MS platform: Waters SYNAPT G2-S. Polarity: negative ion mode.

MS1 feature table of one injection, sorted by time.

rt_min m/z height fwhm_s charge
11.13 248.960 8.1e3 109 1
11.13 112.986 7.5e3 146 -
11.13 316.948 4.5e3 109 -
11.38 317.176 5.3e4 28 1
11.38 836.581 3.8e4 21 1
11.38 776.561 5.7e3 21 -
11.51 421.227 1.8e4 40 1
12.06 293.179 8.6e3 53 1
12.12 325.184 5.1e3 69 1
12.64 331.191 1.6e4 45 1
13.25 264.934 6.0e3 40 -
13.25 636.819 5.0e3 17 1
13.25 416.883 4.2e3 52 -
13.25 568.832 4.1e3 20 1
13.25 720.780 3.5e3 20 1
13.33 248.960 5.0e4 17 -
13.33 112.985 3.9e4 22 -
13.33 180.973 1.7e4 20 -
13.33 332.922 1.1e4 17 -
13.33 552.858 7.4e3 17 1
13.33 772.794 7.0e3 17 1
13.33 484.870 6.8e3 20 1
13.33 704.806 5.8e3 22 -
13.33 788.767 4.7e3 17 1
13.39 316.948 4.4e4 20 -
13.39 772.528 5.0e3 20 -
13.39 317.176 4.1e3 24 -
13.39 341.109 3.7e3 17 -
13.39 836.582 3.6e3 17 -
13.67 258.992 1.7e4 17 1
13.67 280.974 3.9e3 17 -
13.73 199.997 1.5e4 25 2
13.73 200.987 6.2e3 24 1
13.81 422.983 3.6e3 28 1
14.14 245.859 4.7e3 64 -
